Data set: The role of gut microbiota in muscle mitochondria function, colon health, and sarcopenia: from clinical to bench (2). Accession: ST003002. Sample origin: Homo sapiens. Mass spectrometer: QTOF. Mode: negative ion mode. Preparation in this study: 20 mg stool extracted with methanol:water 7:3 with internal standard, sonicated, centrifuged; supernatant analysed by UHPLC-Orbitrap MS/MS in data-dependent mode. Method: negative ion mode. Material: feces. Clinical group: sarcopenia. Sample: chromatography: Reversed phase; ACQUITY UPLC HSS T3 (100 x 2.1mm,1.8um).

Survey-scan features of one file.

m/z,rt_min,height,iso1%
343.037,0.68,4.0e4,28
301.026,0.68,3.4e3,27
249.978,0.69,4.9e3,-
189.957,0.69,3.3e3,-
538.990,0.71,6.6e3,38
145.098,0.71,5.6e3,-
636.967,0.71,2.7e3,38
141.017,0.71,2.7e3,-
287.110,0.71,2.6e3,-
980.013,0.71,2.1e3,-
156.991,0.71,2.1e4,4
159.966,0.71,2.4e3,-
243.075,0.71,2.1e3,-
299.002,0.72,1.8e4,16
396.979,0.72,1.3e4,18
494.956,0.72,9.9e3,18
352.945,0.72,2.0e3,-
201.026,0.73,1.3e5,12
157.035,0.73,3.5e3,-
132.031,0.74,5.1e3,-
104.036,0.74,2.5e3,-
343.037,0.75,2.0e4,-
176.981,0.75,5.5e3,12
343.994,0.75,2.9e3,-
372.062,0.75,2.0e3,-
227.023,0.75,3.9e4,-
146.046,0.75,3.5e4,-
230.051,0.75,6.3e3,19
228.035,0.75,5.7e3,-
80.966,0.75,4.6e3,-
197.013,0.75,3.3e3,-
181.017,0.75,2.4e3,-
185.021,0.75,2.4e3,-
217.003,0.76,8.0e3,7
152.986,0.76,7.9e3,-
88.041,0.76,5.5e3,-
181.072,0.76,2.6e3,-
184.002,0.77,4.6e3,-
131.083,0.77,3.9e3,-
174.088,0.77,3.1e3,-
281.978,0.77,2.3e3,-
156.991,0.78,2.0e4,4
240.073,0.78,4.2e3,21
494.956,0.78,3.8e3,-
59.015,0.79,8.7e3,-
256.060,0.79,5.6e3,12
263.098,0.80,1.9e5,8
147.068,0.80,4.1e4,5
233.087,0.80,2.6e4,10
167.082,0.80,3.1e3,-
114.056,0.80,1.0e4,6
158.082,0.81,5.0e4,-
120.064,0.81,7.0e3,-
118.051,0.81,4.6e3,-
187.108,0.81,3.8e3,-
144.103,0.81,3.5e3,-
89.025,0.81,3.2e3,-
159.083,0.81,3.1e3,-
318.130,0.81,3.0e3,-
173.094,0.81,2.8e3,-
379.171,0.81,2.6e3,-
146.083,0.81,2.3e3,-
119.035,0.81,2.1e3,-
171.077,0.81,2.1e3,-
139.051,0.81,2.1e3,-
102.056,0.82,8.2e3,-
190.072,0.82,4.7e3,-
290.088,0.82,3.5e3,-
132.030,0.82,2.8e3,-
186.040,0.82,2.7e3,-
164.986,0.82,2.5e3,-
202.072,0.82,2.5e3,-
172.062,0.83,2.1e4,6
200.056,0.83,3.5e3,-
94.030,0.83,3.3e3,-
187.072,0.83,2.8e3,-
116.072,0.84,2.3e4,4
174.041,0.84,1.4e4,8
260.077,0.84,5.8e3,-
133.015,0.84,5.0e3,-
217.072,0.84,4.9e3,-
191.056,0.84,3.8e3,11
230.067,0.84,3.8e3,-
130.051,0.84,3.0e3,-
115.004,0.84,2.8e3,-
181.017,0.84,2.5e3,-
221.067,0.84,2.3e3,-
251.077,0.84,2.1e3,-
227.023,0.85,1.7e4,5
184.073,0.85,1.2e4,6
204.087,0.85,8.9e3,9
128.036,0.85,8.7e3,6
203.056,0.85,8.5e3,-
140.083,0.85,6.7e3,-
128.072,0.85,5.1e3,-
99.009,0.85,3.3e3,-
185.022,0.85,2.0e3,-
231.052,0.85,2.0e3,-
258.992,0.85,2.5e4,7
152.986,0.85,2.1e4,3
80.966,0.85,1.7e4,-
206.997,0.85,7.1e3,6
222.992,0.85,5.8e3,8
195.974,0.85,4.7e3,10
167.021,0.85,4.3e3,-
241.002,0.85,4.2e3,-
147.030,0.85,2.6e3,-
188.056,0.86,3.2e4,5
144.066,0.86,2.7e3,-
151.026,0.88,5.5e3,-
111.020,0.88,2.3e3,-
343.037,0.89,4.5e3,36
201.025,0.90,1.1e4,16
217.003,0.90,7.7e3,7
346.011,0.90,3.6e3,33
204.000,0.90,2.2e3,-
130.088,0.98,4.4e3,-
258.992,0.99,3.1e3,17
249.978,1.02,2.1e3,-
144.103,1.03,3.4e3,-
189.957,1.03,2.1e3,-
263.098,1.04,1.1e5,8
147.068,1.04,2.6e4,5
233.086,1.04,1.4e4,12
281.107,1.04,3.1e3,-
389.088,1.05,4.0e3,13
93.047,1.08,2.7e3,-
137.036,1.08,2.2e3,-
197.808,1.10,6.5e3,-
195.811,1.10,5.9e3,-
160.842,1.10,5.3e3,-
162.839,1.10,4.5e3,-
219.846,1.10,2.4e3,-
96.960,1.12,5.6e4,-
167.021,1.12,1.2e4,5
183.016,1.12,5.4e3,-
122.025,1.12,5.1e3,-
111.021,1.12,5.1e3,-
135.031,1.12,4.7e3,-
204.087,1.12,4.5e3,-
78.035,1.12,3.9e3,-
61.989,1.12,3.7e3,-
148.044,1.12,2.6e3,-
188.056,1.13,5.7e4,5
180.067,1.13,9.2e3,9
144.066,1.13,4.7e3,-
128.036,1.13,3.6e3,-
224.092,1.13,2.3e3,-
151.027,1.14,8.9e4,3
258.992,1.14,6.3e3,10
108.021,1.14,3.8e3,-
206.997,1.16,8.1e3,6
200.056,1.16,2.3e3,-
191.002,1.17,2.7e3,-
168.047,1.18,2.5e3,18
203.092,1.19,6.6e3,12
130.088,1.20,7.5e4,5
175.025,1.20,1.3e4,7
157.014,1.20,5.7e3,6
121.045,1.24,3.7e4,4
77.055,1.24,6.7e3,6
102.028,1.24,2.8e3,-
194.083,1.25,2.6e3,-
245.909,1.25,2.1e3,-
281.886,1.25,2.0e3,-
117.020,1.25,8.5e3,6
94.030,1.25,6.2e3,-
238.072,1.25,2.8e3,-
283.882,1.25,2.1e3,-
227.067,1.29,7.5e3,8
263.044,1.29,2.4e3,15
193.018,1.34,2.8e4,7
80.966,1.34,5.3e3,-
149.028,1.34,3.2e3,-
125.036,1.44,2.9e3,-
251.078,1.44,1.3e4,10
202.072,1.44,2.8e3,-
143.865,1.46,2.5e3,-
266.089,1.49,5.3e3,-
175.061,1.52,2.1e3,-
182.046,1.55,2.1e4,6
138.056,1.55,7.7e3,7
215.887,1.55,2.7e3,-
108.046,1.56,3.3e3,-
147.067,1.57,3.3e3,-
267.073,1.57,2.6e3,-
131.035,1.72,9.1e4,4
87.046,1.72,5.2e4,3
255.899,1.72,5.5e3,-
113.025,1.72,4.2e3,-
199.805,1.72,3.2e3,-
291.876,1.73,7.6e3,7
197.808,1.73,6.1e3,-
195.811,1.73,5.3e3,-
160.842,1.73,5.0e3,-
257.897,1.73,3.5e3,9
315.988,1.73,2.2e3,19
69.035,1.74,3.3e3,-
188.093,1.80,2.6e3,-
164.072,1.81,5.3e4,6
147.046,1.81,2.7e3,-
61.989,1.87,2.7e3,-
241.083,1.88,1.3e4,11
277.060,1.88,6.8e3,10
365.947,1.88,2.6e3,18
401.924,1.88,2.4e3,13
173.082,1.88,2.3e3,-
304.079,1.88,2.2e3,-
397.150,1.88,3.2e3,-
152.036,1.89,9.4e3,7
108.046,1.89,5.0e3,7
283.039,1.94,9.2e3,14
144.045,2.01,2.3e3,-
87.046,2.03,2.8e4,4
255.899,2.03,3.8e3,9
113.025,2.03,3.0e3,-
291.877,2.03,2.9e3,-
293.873,2.03,2.6e3,-
131.035,2.03,5.7e4,4
146.083,2.05,4.3e3,-
378.944,2.05,3.8e3,-
380.941,2.05,3.3e3,-
437.213,2.05,2.5e3,-
218.103,2.06,8.8e4,6
306.991,2.06,3.4e3,18
342.968,2.06,3.2e3,15
281.099,2.06,2.6e3,21
251.096,2.13,2.5e3,-
157.051,2.18,5.1e3,7
216.088,2.18,3.3e3,12
229.155,2.18,2.2e3,-
189.077,2.21,2.6e3,-
254.067,2.31,2.2e3,-
184.062,2.32,7.2e3,7
208.114,2.36,4.8e3,10
129.056,2.37,4.6e3,7
123.045,2.37,2.2e3,-
203.083,2.38,4.7e3,13
251.095,2.40,4.8e3,11
145.051,2.41,3.6e4,4
311.044,2.41,1.3e4,9
131.071,2.41,6.1e3,8
101.061,2.41,5.9e3,-
83.051,2.41,4.3e3,-
269.915,2.41,2.2e3,-
198.033,2.43,3.2e3,10
165.056,2.46,2.3e3,-
269.067,2.46,2.2e3,-
203.093,2.52,2.7e3,-
145.051,2.52,5.4e3,8
143.071,2.52,3.7e3,12
144.045,2.53,4.0e3,-
341.091,2.53,3.6e3,14
188.036,2.54,2.5e3,14
129.056,2.57,6.1e3,6
271.047,2.58,1.4e4,13
227.057,2.58,9.2e3,12
324.022,2.59,3.6e3,15
141.868,2.66,3.7e3,-
267.091,2.67,2.8e3,-
157.087,2.69,1.7e4,7
325.007,2.69,6.0e3,14
458.261,2.70,3.0e3,22
178.055,2.74,1.3e5,4
216.124,2.74,8.6e3,11
79.958,2.75,5.0e3,-
121.029,2.82,2.1e3,-
145.051,2.82,4.0e3,-
486.256,2.83,2.0e3,19
223.063,2.84,2.0e3,-
271.048,2.85,9.6e4,9
227.057,2.85,3.1e4,8
138.056,2.85,2.2e3,-
381.155,2.93,2.0e3,24
333.134,2.95,4.4e3,20
206.046,2.96,4.3e3,12
195.066,2.99,1.0e4,11
233.085,3.02,2.5e3,-
183.083,3.03,7.0e4,7
139.092,3.03,5.4e3,7
343.923,3.03,3.0e3,-
345.921,3.04,2.5e3,-
203.092,3.04,2.2e3,-
115.077,3.06,8.8e3,-
165.056,3.06,3.1e3,-
319.908,3.06,2.7e3,-
321.904,3.06,2.4e3,-
159.067,3.07,8.9e4,4
97.066,3.07,8.0e3,-
283.931,3.07,2.6e3,12
229.098,3.08,6.9e3,15
257.067,3.08,3.5e3,13
289.071,3.08,2.1e3,20
87.046,3.09,3.8e4,3
397.187,3.12,1.0e5,13
379.139,3.12,2.3e3,25
516.212,3.19,4.2e3,24
311.116,3.19,3.9e3,20
257.067,3.20,2.7e3,11
281.106,3.23,3.5e3,-
319.082,3.25,9.7e3,16
275.092,3.25,9.2e3,13
305.070,3.26,1.4e4,11
219.846,3.26,3.9e3,-
243.081,3.28,7.9e3,11
311.116,3.28,2.3e3,20
217.108,3.31,3.2e3,-
221.843,3.32,2.6e3,-
307.085,3.34,4.4e3,11
159.066,3.35,3.6e3,-
131.071,3.35,2.6e3,-
367.212,3.35,2.3e3,19
162.839,3.36,4.4e3,-
107.051,3.36,9.9e3,-
317.139,3.36,4.2e3,17
146.062,3.37,8.6e3,9
144.045,3.37,4.0e3,10
377.135,3.37,3.1e3,19
380.135,3.37,2.1e3,27
339.075,3.39,4.6e4,9
323.081,3.41,2.9e4,10
131.071,3.43,2.5e3,-
331.118,3.44,5.3e3,19
325.097,3.46,1.4e5,8
363.144,3.46,3.2e3,-
209.085,3.46,2.2e3,-
255.822,3.49,2.7e3,-
335.124,3.51,2.7e3,22
243.124,3.52,1.2e4,11
190.051,3.53,6.1e3,10
146.062,3.53,3.2e3,-
363.144,3.54,4.6e3,18
321.904,3.57,3.2e3,-
283.931,3.57,2.9e3,-
159.067,3.58,1.1e5,4
115.077,3.58,2.1e4,6
347.149,3.58,3.8e3,-
319.907,3.58,3.0e3,-
141.056,3.58,2.0e3,-
285.171,3.59,8.8e3,14
125.061,3.60,2.0e3,-
381.064,3.60,2.0e3,18
254.103,3.61,2.1e3,-
217.108,3.61,2.0e3,-
121.029,3.63,2.4e3,-
145.087,3.65,2.2e3,-
598.356,3.65,7.5e3,26
363.144,3.65,3.2e3,-
243.124,3.66,3.5e3,13
323.161,3.66,2.6e3,-
321.145,3.67,2.6e3,20
227.129,3.70,1.2e4,10
241.108,3.70,4.8e4,8
181.087,3.70,3.7e3,-
365.972,3.70,2.2e3,22
184.098,3.71,2.7e3,-
159.066,3.72,5.3e3,-
209.046,3.74,3.3e3,13
257.819,3.75,3.0e3,-
173.082,3.76,2.2e4,7
183.103,3.76,3.6e3,-
311.150,3.77,2.8e4,10
400.037,3.77,3.1e3,20
309.134,3.77,2.5e3,21
374.145,3.77,2.3e3,22
111.082,3.77,2.2e3,-
295.121,3.78,3.8e3,13
165.056,3.80,3.0e3,-
385.059,3.80,2.4e4,13
189.056,3.80,3.7e3,11
233.045,3.80,3.2e3,13
225.113,3.80,2.5e3,-
393.155,3.82,9.4e3,19
395.171,3.84,2.0e4,16
511.160,3.85,2.0e3,29
283.155,3.85,2.0e3,-
209.082,3.87,9.5e3,9
233.093,3.90,2.5e3,-
345.061,3.90,2.3e3,22
721.248,3.90,4.7e3,36
261.077,3.90,3.5e3,17
285.171,3.91,2.9e3,17
345.134,3.91,2.0e3,21
167.035,3.92,2.9e3,-
165.056,3.94,2.4e3,-
287.150,3.94,2.2e3,-
309.134,3.95,1.4e4,14
398.021,3.95,3.0e3,25
307.118,3.95,2.6e3,15
98.067,4.00,7.8e4,4
500.218,4.00,1.1e4,21
323.161,4.00,7.1e3,16
156.072,4.00,4.6e4,7
112.082,4.00,5.4e3,8
97.060,4.00,2.8e3,-
305.150,4.00,2.0e3,27
329.102,4.02,4.5e3,16
392.098,4.03,5.1e3,18
191.071,4.05,3.0e3,-
220.061,4.07,1.0e4,10
